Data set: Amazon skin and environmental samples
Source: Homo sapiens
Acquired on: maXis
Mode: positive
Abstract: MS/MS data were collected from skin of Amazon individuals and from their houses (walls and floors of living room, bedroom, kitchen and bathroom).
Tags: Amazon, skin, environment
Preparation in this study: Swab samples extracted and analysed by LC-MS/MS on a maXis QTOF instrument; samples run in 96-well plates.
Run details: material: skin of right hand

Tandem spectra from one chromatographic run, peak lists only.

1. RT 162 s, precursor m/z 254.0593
Product m/z	92.0522	93.0573	94.0600	95.0827	107.0840	146.0659	147.0864	156.0100	157.0157	172.0965	176.0265	194.0882	195.1393	196.0986	200.0745	207.1377	219.1297	254.0567
RA	31	38	32	31	31	32	35	45	36	80	40	34	34	39	39	42	33	100

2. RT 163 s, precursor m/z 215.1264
Product m/z	101.0611	126.9856	128.8902	135.0816	154.1280	155.0697	161.0923	165.0501	167.1073	168.0106	172.1323	178.1337	179.1008	180.1372	198.1508	199.1279	199.1643	215.1259
RA	11	13	10	16	14	14	11	10	10	11	18	11	10	17	18	13	13	100

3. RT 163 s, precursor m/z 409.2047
Product m/z	98.1033	118.0898	170.1380	181.0456	197.1355	199.0592	210.9518	233.0845	239.0806	286.1301	310.1120	331.0933	341.2565	369.2611	391.1914	403.4908	407.2373	409.1997
RA	15	14	13	13	13	21	14	12	14	13	16	13	12	13	19	14	21	100

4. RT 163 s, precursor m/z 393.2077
Product m/z	87.0391	89.0650	109.0638	139.0436	140.0462	148.1007	149.0207	169.1282	199.0583	202.1084	205.0872	210.1009	240.8853	246.0813	342.1006	352.0223	391.1854	393.2103
RA	7	7	9	8	7	10	11	7	19	9	8	7	7	10	8	8	12	100

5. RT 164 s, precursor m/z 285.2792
Product m/z	84.0932	111.0493	115.0718	135.0468	135.0884	149.0214	167.0045	185.0531	197.0460	211.0586	217.0746	219.0640	224.0798	241.0739	242.1519	256.2032	267.1789	285.2812
RA	33	29	28	29	38	29	32	29	30	28	27	36	31	100	32	28	28	88

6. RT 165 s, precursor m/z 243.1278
Product m/z	91.0534	125.0988	128.9895	132.0990	148.0474	154.0686	166.0630	172.9788	181.0863	189.0937	195.0919	197.1357	206.1401	207.1003	225.1139	226.1246	230.0622	243.1310
RA	13	14	15	23	13	15	14	15	100	15	13	15	15	25	14	15	14	22

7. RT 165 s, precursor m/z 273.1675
Product m/z	93.0370	95.0497	107.0448	129.0911	175.0822	181.0535	182.0956	184.0740	198.0492	199.0605	202.0851	207.1089	208.8130	251.0501	252.0453	262.0564	262.9389	273.1703
RA	24	32	26	25	26	27	25	40	25	47	40	32	30	29	32	27	24	100

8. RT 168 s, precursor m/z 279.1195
Product m/z	86.1001	120.0839	135.0792	149.0234	156.0853	170.0446	186.1256	187.1550	192.1135	195.1113	215.0573	221.1227	233.1178	251.0490	255.0304	261.1432	263.1743	265.9876
RA	74	41	44	100	34	41	39	36	36	40	39	50	35	40	36	36	46	38

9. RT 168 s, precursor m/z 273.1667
Product m/z	120.0813	127.0102	137.0619	140.0455	149.0602	151.0743	177.0871	184.0700	197.9681	215.1331	228.1454	233.0875	233.1148	238.1592	256.1237	259.0656	271.1646	273.1675
RA	17	11	13	12	10	10	10	11	10	15	10	11	11	11	11	14	13	100

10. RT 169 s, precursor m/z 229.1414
Product m/z	97.9694	106.0905	108.0819	123.0491	154.0331	160.0242	161.1352	166.1578	167.0508	169.1024	171.0208	182.1015	184.1294	199.0521	199.0802	208.0685	211.0608	229.1406
RA	6	8	7	6	5	7	7	8	8	6	6	6	6	7	6	6	8	100

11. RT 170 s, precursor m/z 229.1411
Product m/z	113.1309	130.9477	139.0732	140.0502	145.1039	168.1374	168.1807	183.0654	184.1672	186.1474	189.0691	193.0840	193.1171	204.9801	211.0991	216.0789	218.0706	229.1396
RA	6	8	6	7	7	6	6	8	7	11	7	6	7	6	6	7	7	100

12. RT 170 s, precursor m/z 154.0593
Product m/z	93.0332	93.0715	104.0244	109.0638	111.0828	124.0125	125.0556	126.0688	127.0439	127.8811	130.0438	131.9780	135.0423	135.0838	138.0459	143.0612	154.0584
RA	47	42	48	35	35	48	37	44	7	15	21	37	45	48	42	50	100

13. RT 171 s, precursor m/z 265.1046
Product m/z	83.0863	113.0210	119.0487	127.0775	135.1185	146.0754	147.0405	151.0450	151.1085	157.0380	157.0630	173.0286	193.1254	201.1246	207.0660	224.0888	231.1460	265.1082
RA	24	26	29	31	25	29	23	30	33	24	26	23	24	23	25	28	26	100

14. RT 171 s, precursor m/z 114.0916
Product m/z	96.0797	110.9760	112.1056	114.0929
RA	21	15	26	100

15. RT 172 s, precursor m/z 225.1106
Product m/z	132.1151	142.0382	158.0761	165.0881	167.0405	168.0260	177.0603	179.0688	181.0843	182.0930	182.9901	183.0744	193.0912	200.9752	207.0621	207.1003	223.1048	225.1099
RA	20	21	19	29	20	26	19	21	36	24	20	22	36	20	29	19	19	100

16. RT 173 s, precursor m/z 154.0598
Product m/z	93.0371	107.0470	111.0787	121.0418	125.0597	127.0350	128.0430	134.9753	136.9271	136.9596	137.0946	142.0738	147.0405	151.0353	154.0609
RA	24	16	54	13	17	48	12	11	22	29	15	27	20	18	100

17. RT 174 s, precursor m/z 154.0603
Product m/z	95.0847	97.9911	109.0701	109.1015	119.0488	121.0440	122.0258	125.0597	127.0387	130.0144	134.0554	135.0146	135.0446	135.1209	137.0667	137.0993	140.0338	154.0614
RA	26	28	32	31	18	29	24	23	35	19	22	29	28	23	33	20	17	100

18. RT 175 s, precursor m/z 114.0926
Product m/z	81.9976	82.9921	90.9454	102.0107	114.0916
RA	13	10	8	12	100

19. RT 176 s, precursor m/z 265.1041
Product m/z	83.0192	85.1044	131.1070	131.9734	136.0839	149.0507	165.0986	170.0447	197.0462	200.0660	205.1217	205.1937	212.1286	213.0330	248.9995	249.1313	263.1325	265.1048
RA	17	17	20	22	15	16	22	23	18	21	15	18	16	18	16	15	20	100

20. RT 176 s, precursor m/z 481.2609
Product m/z	87.0484	137.0690	172.0873	177.0501	201.1077	239.0912	239.1390	240.1638	254.1077	254.1328	255.0908	311.1176	321.1153	344.6868	372.1776	441.1664	442.9428	481.2596
RA	11	8	6	6	6	24	8	6	12	8	7	7	7	6	6	7	9	100

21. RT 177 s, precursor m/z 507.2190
Product m/z	172.1000	186.1094	196.0595	217.0912	239.1052	254.1043	265.1035	265.1404	266.1037	267.1519	268.1678	271.9838	276.0446	277.1192	291.1694	321.0990	387.1316	504.3282
RA	16	13	14	15	13	14	100	21	19	17	13	14	12	12	14	16	14	18

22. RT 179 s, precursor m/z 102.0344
Product m/z	79.0205	81.5190	88.0250	90.5265	90.5893	96.7082	97.0314	99.5302
RA	91	27	73	100	10	17	63	60

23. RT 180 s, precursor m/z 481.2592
Product m/z	133.0903	149.0603	182.0903	185.1100	226.0364	237.1878	242.1552	256.1270	265.1472	266.1240	307.2619	323.2150	341.2151	352.0933	420.2743	427.1656	443.1437	481.2584
RA	36	41	52	38	42	44	39	36	41	46	39	38	42	36	37	37	37	100

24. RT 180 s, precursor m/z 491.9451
Product m/z	121.0877	170.1303	175.1007	181.0483	186.1501	189.0665	220.0687	225.1108	253.1419	285.1759	307.1060	308.0604	353.1460	411.7310	437.2334	453.7866	483.2771	491.9417
RA	49	45	45	49	49	51	80	57	46	46	100	46	48	46	67	58	47	51

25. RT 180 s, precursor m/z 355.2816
Product m/z	103.0575	133.0972	181.1205	199.0914	203.1229	207.1090	215.1419	221.0814	223.0901	257.1398	261.9857	294.0907	295.1520	302.1226	337.2788	338.1556	339.0811	355.2807
RA	36	42	33	31	32	32	31	39	31	35	29	37	31	35	34	34	39	100

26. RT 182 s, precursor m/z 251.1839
Product m/z	92.0521	99.0804	107.0839	117.0958	135.0954	153.0576	165.0475	171.0416	173.0861	186.1094	187.0707	189.1238	193.0856	193.1482	194.1434	216.0964	234.9579	238.9668
RA	81	92	65	100	74	66	77	96	74	64	73	64	86	75	77	71	92	84

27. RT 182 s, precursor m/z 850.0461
Product m/z	121.0636	211.1164	291.1524	309.1656	313.1194	393.1551	457.2955	475.9582	483.2988	561.1873	567.4069	808.0024	808.9955	809.8853	821.8727	832.0201	833.0297	844.9438
RA	20	27	25	21	23	22	21	25	22	24	23	100	24	23	33	25	23	21

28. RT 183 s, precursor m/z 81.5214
Product m/z	79.0164
RA	100

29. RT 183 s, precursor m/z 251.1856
Product m/z	101.0931	109.0700	117.0925	133.1040	140.1114	160.9863	173.0869	178.1522	190.9435	192.1045	193.1447	200.0912	202.1097	204.0362	206.9973	208.9986	235.0858	251.1879
RA	48	44	100	49	46	44	40	66	43	45	50	64	51	58	41	45	50	70

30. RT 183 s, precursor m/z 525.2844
Product m/z	117.0916	132.1082	220.0709	242.1024	263.1775	270.0886	307.1115	309.1079	311.2623	321.1879	326.2096	333.2090	367.1383	384.0824	393.1195	440.6902	512.2009	525.2878
RA	5	5	11	5	5	5	10	5	4	5	4	4	6	4	4	4	5	100

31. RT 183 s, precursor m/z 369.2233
Product m/z	147.0477	160.1172	181.0829	214.0206	227.1435	248.1594	273.0666	293.9712	299.0788	307.1138	310.2274	323.1134	329.0970	347.0750	358.1697	367.1307	367.1677	369.2255
RA	31	27	28	29	32	27	32	32	28	61	27	27	43	29	30	33	52	100

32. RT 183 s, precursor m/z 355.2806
Product m/z	92.0616	107.0386	111.0786	125.0196	129.0505	139.0497	168.1368	171.0312	171.1196	185.1130	210.0662	211.0932	214.1063	256.0569	281.0764	314.2144	337.1654	355.2836
RA	16	20	15	26	18	15	17	16	17	21	21	20	25	15	19	19	16	100

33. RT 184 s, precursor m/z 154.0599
Product m/z	93.0715	95.0877	97.0643	101.0431	105.0569	109.1012	112.0060	112.0845	113.9680	121.0441	122.0367	127.0350	127.0886	130.0166	141.0502	142.0192	151.0389	154.0605
RA	9	12	11	11	9	10	9	11	9	16	13	21	15	10	25	10	17	100

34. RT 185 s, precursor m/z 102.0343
Product m/z	78.5895	79.0179	79.1439	79.2606	79.3669	79.5205	81.5226	81.6806	81.7039	82.6772	88.0244	89.7699	90.5256	94.3127	94.6973	97.2466	99.5296	102.0347
RA	24	65	7	5	13	21	77	8	13	16	67	10	71	21	11	4	100	25

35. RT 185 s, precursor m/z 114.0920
Product m/z	95.0846	96.0427	104.0162	114.0932
RA	17	19	38	100

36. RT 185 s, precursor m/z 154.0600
Product m/z	95.0826	97.0663	111.0785	112.0044	115.0035	121.0438	122.0476	125.0662	127.0365	128.0380	129.0414	136.0536	137.0921	141.0524	142.0665	144.0114	151.0351	154.0589
RA	8	8	8	5	9	7	7	8	23	7	6	8	5	11	5	10	7	100

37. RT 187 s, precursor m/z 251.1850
Product m/z	92.0501	116.0719	117.0921	118.0983	146.0729	147.0404	159.0699	167.0738	172.0935	173.0912	175.1285	181.1230	193.0783	206.1486	211.0682	234.1478	235.1753	251.1834
RA	42	39	100	33	37	35	44	43	36	34	72	44	37	65	42	44	55	58

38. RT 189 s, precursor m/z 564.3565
Product m/z	89.0600	123.0834	130.0627	131.0865	204.1185	209.1349	233.1465	253.1576	300.0664	309.1826	323.1748	394.8598	486.7708	510.3040	541.5121	547.3373	548.3267	564.3542
RA	57	24	22	26	22	23	27	21	25	22	26	28	23	22	24	64	39	100

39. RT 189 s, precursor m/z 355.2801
Product m/z	129.0956	145.0991	167.0687	185.1181	197.1075	207.0631	227.0327	234.0050	234.0658	247.1489	263.0389	271.0795	271.1351	295.0869	302.1950	321.1309	326.2205	355.2812
RA	32	39	50	39	44	32	39	57	32	36	41	38	45	41	38	39	41	100

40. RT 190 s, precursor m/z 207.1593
Product m/z	99.0795	117.0938	121.0693	123.1241	130.8590	131.1077	147.1152	149.0603	149.1258	161.0600	174.0893	176.0827	177.0630	177.0836	189.1511	195.1336	197.1466	207.1610
RA	20	100	34	30	24	81	18	26	18	87	23	60	21	38	18	22	27	81

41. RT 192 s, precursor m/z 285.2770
Product m/z	107.0859	109.1094	115.0781	127.0774	151.0791	194.0658	196.9790	201.8441	207.1088	215.1242	225.0122	225.0509	246.0467	257.1714	262.0080	262.0723	263.0807	285.2802
RA	44	60	48	45	45	55	47	46	60	47	42	44	51	44	43	53	45	100

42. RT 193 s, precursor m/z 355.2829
Product m/z	151.1231	161.0594	164.0757	185.1152	190.0735	191.0725	221.0339	239.0496	247.0831	250.1651	251.1276	284.0688	293.1877	309.9962	327.9749	336.2350	337.1019	355.2781
RA	25	37	22	37	21	27	22	22	20	27	23	23	26	21	23	22	26	100

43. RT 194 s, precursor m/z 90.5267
Product m/z	79.0174	88.0249	90.5249
RA	48	44	100

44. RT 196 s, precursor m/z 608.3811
Product m/z	83.0512	97.0651	109.0617	113.0611	119.0862	125.0596	133.1009	137.0983	171.0980	175.1092	197.1172	229.1224	281.1747	303.0896	304.6849	429.2759	501.4551	608.3884
RA	57	94	51	65	79	70	65	52	53	63	59	52	62	60	56	65	49	100

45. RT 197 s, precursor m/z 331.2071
Product m/z	85.0310	123.1174	151.0755	170.1250	191.1138	193.1419	195.1030	198.8080	202.1012	216.9974	230.1405	253.8950	287.1261	289.0427	290.1185	313.1405	329.1894	331.2104
RA	24	30	21	21	21	25	20	34	22	20	20	23	29	26	19	20	21	100

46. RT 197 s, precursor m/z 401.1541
Product m/z	89.0593	130.0914	157.0529	167.0738	176.0805	185.1155	206.0611	211.0968	212.0951	237.1661	264.0651	289.1813	343.1970	363.1835	380.1380	383.1323	399.3045	401.1546
RA	27	22	27	23	36	38	22	39	26	29	24	24	28	24	30	22	22	100

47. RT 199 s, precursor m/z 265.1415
Product m/z	93.0753	108.0860	111.1141	157.1027	158.9921	191.0670	199.1052	205.0909	206.0544	207.1509	210.0884	224.0053	225.0539	229.0710	229.1499	230.1404	246.1403	253.0435
RA	84	77	72	68	66	70	76	93	69	74	100	68	74	76	93	68	77	86

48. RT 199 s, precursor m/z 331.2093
Product m/z	132.9709	133.0627	150.1398	151.0742	151.0924	179.1113	190.1283	253.1447	254.1231	255.1064	259.1464	265.1128	288.2286	294.6907	303.1113	313.1439	329.1873	331.2087
RA	21	14	15	15	17	24	14	15	19	15	14	15	15	15	14	21	23	100

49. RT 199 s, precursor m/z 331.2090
Product m/z	133.1108	137.0572	149.0917	151.0941	153.0894	163.0790	228.1272	242.0930	255.1541	268.0470	269.1874	270.1701	271.0989	289.1271	297.1658	313.1483	314.1331	331.2080
RA	12	16	10	10	11	11	12	10	10	12	10	12	10	13	13	11	11	100

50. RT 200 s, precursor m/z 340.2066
Product m/z	80.0537	89.0611	124.0859	133.0882	134.0880	135.1022	155.1002	159.1175	164.1012	165.1189	177.1104	183.1325	279.1546	306.2204	308.0984	313.0840	321.0986	338.2064
RA	36	85	42	100	36	34	49	41	45	34	90	36	37	43	36	37	35	36

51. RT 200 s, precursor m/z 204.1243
Product m/z	109.1011	130.0868	134.0437	137.0246	145.1014	149.1257	151.1133	155.0710	157.1176	158.0760	169.0686	178.1202	179.0580	188.0316	195.0918	204.1259
RA	71	46	87	67	66	74	76	60	69	34	40	100	56	51	45	61

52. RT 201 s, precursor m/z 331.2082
Product m/z	113.0611	133.0857	137.0620	151.0767	162.0551	164.0936	207.1032	213.0881	223.1464	236.0531	251.1057	252.1019	255.0941	266.9969	315.2302	324.1877	329.0993	331.2084
RA	7	7	9	8	7	7	12	8	7	8	7	8	7	7	8	8	7	100

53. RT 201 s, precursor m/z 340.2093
Product m/z	89.0607	131.0728	133.0952	135.1162	141.0519	168.1085	177.1160	202.0617	209.0791	219.1023	243.1491	271.1646	279.1698	280.1122	283.1047	295.1996	317.0930	319.0715
RA	49	49	50	41	50	58	100	42	54	41	44	44	47	54	50	73	50	47

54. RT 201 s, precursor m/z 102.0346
Product m/z	79.0180	85.0622	88.0222	88.0566	89.9263	91.0022	97.0232
RA	36	39	100	11	31	34	25

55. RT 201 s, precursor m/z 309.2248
Product m/z	81.0333	94.0677	117.0923	118.0724	165.1292	175.1362	197.0824	225.1080	245.1029	249.0841	252.0738	253.0311	264.2009	288.1546	289.1713	292.1791	293.1538	309.2246
RA	37	37	44	42	36	36	46	41	49	44	38	40	43	38	40	40	56	100

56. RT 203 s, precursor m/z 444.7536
Product m/z	86.0976	129.1024	152.0778	172.0953	175.0717	179.0688	191.0562	194.0853	227.0584	233.0632	244.1390	248.0585	249.1093	268.0798	303.0873	407.1610	425.7245	443.1278
RA	34	37	31	41	32	31	36	35	31	32	31	32	30	31	38	34	35	100

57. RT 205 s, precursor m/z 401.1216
Product m/z	133.0868	159.0800	177.0977	199.0324	204.0781	205.0820	207.0668	213.0735	243.1770	355.1998	369.1677	383.2764	384.2072	386.2557	399.1020	399.1403	399.3042	401.1186
RA	25	22	25	22	22	44	31	23	29	25	28	25	23	26	22	41	29	100

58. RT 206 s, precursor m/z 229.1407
Product m/z	103.0433	103.0736	126.1001	128.1173	140.1044	149.0603	155.1083	167.0688	169.0300	169.1244	184.1735	187.9583	189.1047	195.1031	211.0616	211.1338	213.0795	229.1412
RA	9	6	8	6	4	5	5	6	5	9	8	5	6	6	6	8	5	100

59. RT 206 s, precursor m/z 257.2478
Product m/z	81.0655	97.1036	101.0651	103.0776	115.0761	138.0950	141.0850	151.0793	159.1428	185.8194	196.1347	198.0521	217.0761	221.0755	221.2056	223.1435	233.2181	240.0992
RA	65	65	99	58	57	58	64	100	70	77	81	57	59	66	57	81	59	71

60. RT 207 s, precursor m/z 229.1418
Product m/z	95.0846	103.0413	107.0840	133.1087	137.0690	137.0969	139.1038	152.1147	155.1034	161.0596	164.1141	176.0411	178.0966	186.0579	198.1053	208.0485	211.0789	229.1420
RA	8	8	10	9	14	9	8	11	9	10	12	10	10	9	17	10	10	100
